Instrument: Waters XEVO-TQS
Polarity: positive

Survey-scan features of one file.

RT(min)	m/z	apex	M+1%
2.84	181.523	2.7e6	-
2.84	294.482	2.5e6	-
2.84	176.849	2.3e6	-
2.84	148.543	2.3e6	-
2.84	178.770	2.2e6	-
2.84	177.553	2.0e6	-
2.84	216.872	2.0e6	-
2.87	182.100	1.3e7	-
2.87	182.036	1.3e7	-
2.87	182.164	1.2e7	-
2.87	182.356	1.2e7	-
2.87	181.972	1.1e7	-
2.87	182.228	1.1e7	-
2.87	181.844	1.1e7	-
2.87	181.780	9.5e6	-
2.87	181.908	9.1e6	-
2.87	182.484	8.7e6	-
2.87	181.716	7.2e6	-
2.87	182.612	6.0e6	-
2.87	181.651	5.0e6	-
2.87	87.959	3.9e6	-
2.87	117.995	3.1e6	-
2.87	182.996	2.5e6	-
2.87	181.395	2.4e6	-
2.87	183.124	2.4e6	-
2.87	296.403	2.3e6	-
2.91	224.108	3.8e6	-
2.91	113.961	2.7e6	-
2.91	311.130	2.1e6	-
2.91	56.001	2.0e6	-
2.94	195.420	3.6e6	-
2.94	221.867	3.4e6	-
2.94	235.058	3.3e6	-
2.94	198.942	3.1e6	-
2.94	217.512	2.7e6	-
2.94	221.547	2.5e6	-
2.94	177.489	2.3e6	-
2.94	238.772	2.2e6	-
2.94	224.364	2.1e6	-
2.94	221.227	1.9e6	-
2.94	223.340	1.9e6	-
2.97	130.996	4.5e6	-
2.97	131.188	3.7e6	-
2.97	129.011	3.5e6	-
2.97	311.322	2.8e6	-
2.97	117.803	2.2e6	-
2.97	157.829	2.2e6	-
3.01	327.010	3.4e6	-
3.01	128.883	3.3e6	-
3.01	326.754	3.1e6	-
3.01	224.236	3.1e6	-
3.01	131.060	2.7e6	-
3.01	223.788	2.3e6	-
3.01	149.888	2.1e6	-
3.04	150.080	3.7e6	-
3.04	100.448	3.2e6	-
3.04	129.139	3.1e6	-
3.04	150.272	2.9e6	-
3.04	239.028	2.6e6	-
3.04	150.208	2.1e6	-
3.08	148.607	3.1e6	-
3.08	278.282	2.0e6	-
3.11	74.446	3.6e6	-
3.11	176.785	3.0e6	-
3.11	149.824	2.9e6	-
3.11	219.177	2.4e6	-
3.11	324.833	2.3e6	-
3.11	343.978	2.3e6	-
3.11	343.914	2.1e6	-
3.14	73.613	3.4e6	-
3.14	195.356	3.3e6	-
3.14	148.287	2.6e6	-
3.14	129.075	2.5e6	-
3.14	180.883	2.5e6	-
3.18	401.285	5.6e6	-
3.18	233.329	3.1e6	-
3.18	161.415	2.6e6	-
3.18	324.577	2.6e6	-
3.18	148.543	2.3e6	-
3.18	237.107	2.1e6	-
3.18	181.331	1.9e6	-
3.21	194.331	3.0e6	-
3.21	199.326	3.0e6	-
3.21	114.345	2.3e6	-
3.21	293.778	2.3e6	-
3.21	344.106	1.9e6	-
3.21	128.755	1.9e6	-
3.21	148.415	1.8e6	-
3.25	218.921	3.0e6	-
3.25	326.882	2.7e6	-
3.25	198.878	2.5e6	-
3.25	344.363	2.4e6	-
3.28	193.819	4.2e6	-
3.28	128.819	2.8e6	-
3.28	237.043	2.4e6	-
3.28	311.450	2.3e6	-
3.28	311.002	2.2e6	-
3.28	234.610	2.1e6	-
3.28	223.276	2.0e6	-
3.28	283.276	2.0e6	-
